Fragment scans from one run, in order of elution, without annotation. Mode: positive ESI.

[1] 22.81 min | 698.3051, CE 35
strong (>30%): 632.3672 681.3433

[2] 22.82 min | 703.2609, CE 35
strong (>30%): 363.3380 532.7849 570.3989 598.5362 657.7074

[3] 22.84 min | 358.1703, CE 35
strong (>30%): 294.8992 296.1005 340.7800 341.7923
medium (5-30%): 208.9213 258.7720 308.3516 340.1018
weak (<5%): 151.1843 228.8957

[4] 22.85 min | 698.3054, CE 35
strong (>30%): 507.3970 563.4265 583.1719

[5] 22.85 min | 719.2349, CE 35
strong (>30%): 511.1332 527.2466

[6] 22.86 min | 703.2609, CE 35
strong (>30%): 363.2104 532.9942
medium (5-30%): 308.1095 361.3447 531.9059 643.5730

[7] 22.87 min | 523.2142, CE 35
strong (>30%): 183.0472 505.1594
medium (5-30%): 164.9406 248.7201 353.0275
weak (<5%): 361.4366 425.2406 439.4517 499.7211

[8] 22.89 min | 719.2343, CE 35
strong (>30%): 548.0992 603.3643

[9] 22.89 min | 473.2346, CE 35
strong (>30%): 134.0361 202.8453 241.1852 258.8651 265.1158 266.0297 295.1374 456.2980
medium (5-30%): 327.3712 341.7101

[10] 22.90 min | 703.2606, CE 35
strong (>30%): 363.1924 395.1770
medium (5-30%): 464.9362 495.0691 511.0644 531.7568 532.4576 571.4352 585.1326 659.4724

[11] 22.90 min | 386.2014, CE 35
strong (>30%): 343.1940 346.0792 369.0728
medium (5-30%): 189.1341 239.1552 257.2741 259.9519 289.7917 295.2858 350.9891

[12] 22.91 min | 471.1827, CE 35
strong (>30%): 176.9856 227.1781 312.2474 351.0196 353.3275 434.8787

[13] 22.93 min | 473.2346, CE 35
strong (>30%): 265.1490
medium (5-30%): 259.8412 266.1230 295.0601 369.2731 455.6767

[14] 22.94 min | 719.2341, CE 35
strong (>30%): 459.6640 571.5461 584.7408 622.7399

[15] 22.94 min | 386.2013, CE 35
strong (>30%): 345.8531
medium (5-30%): 114.9940 131.0045 255.0324 295.2838 296.1761 297.2604 340.3913 350.7418 369.2500

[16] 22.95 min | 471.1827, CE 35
strong (>30%): 364.9140 376.9439 425.0740 448.7129 452.9764
medium (5-30%): 291.2264

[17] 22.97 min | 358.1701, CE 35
strong (>30%): 294.8521 340.7645
medium (5-30%): 114.9663 208.8860 258.7678
weak (<5%): 257.7437 339.7903

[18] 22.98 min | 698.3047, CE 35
strong (>30%): 357.2087 358.4427 528.4156 647.9689

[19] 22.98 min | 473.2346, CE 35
strong (>30%): 134.0281 259.9303 265.1202 266.2477 340.8510
medium (5-30%): 132.9754 162.9205 219.2566 258.9525 296.1750

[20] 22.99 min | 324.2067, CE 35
strong (>30%): 268.1545
weak (<5%): 212.1324

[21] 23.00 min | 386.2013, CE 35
strong (>30%): 259.2911 295.2488 296.2175 326.1160 342.8151 351.1143 369.0472
medium (5-30%): 196.9109 313.0562 367.2519

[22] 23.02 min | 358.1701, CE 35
strong (>30%): 295.0534 340.8546
medium (5-30%): 208.8244 258.1555 258.9108 340.2418
weak (<5%): 114.9662 226.1772

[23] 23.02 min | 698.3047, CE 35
strong (>30%): 583.0060 583.6575 669.1187

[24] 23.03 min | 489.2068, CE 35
strong (>30%): 359.3622 407.9197 471.3849
medium (5-30%): 305.3077 367.9605 383.0495 421.9539 442.8633

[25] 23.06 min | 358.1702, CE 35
strong (>30%): 295.0306 340.8605
medium (5-30%): 114.9304 178.9022 208.8268 259.0823
weak (<5%): 339.8062

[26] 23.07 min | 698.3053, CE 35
strong (>30%): 631.4008

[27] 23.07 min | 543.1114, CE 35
strong (>30%): 337.0741 413.1888
medium (5-30%): 233.0920 308.9539 336.2239 412.0653 525.2428
weak (<5%): 319.1828 524.3009

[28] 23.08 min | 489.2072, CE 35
strong (>30%): 149.0885 313.2038 359.0881 453.7335 471.1084
medium (5-30%): 384.9999

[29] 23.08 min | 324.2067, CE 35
strong (>30%): 268.0940
weak (<5%): 212.0992

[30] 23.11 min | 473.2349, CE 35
strong (>30%): 265.1016
medium (5-30%): 133.0167 247.0040 258.8694 294.9048 427.0825
weak (<5%): 174.8992 341.1282 455.1740

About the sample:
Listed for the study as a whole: Petroselinum crispum, blank sample
Acquired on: LTQ-FT (Thermo Fisher Scientific)
Sample: treatment: cultivation shelf grown, 15N labeled; cultivar: Paramount; tissue: root
Data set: LC-MS analysis of parsley
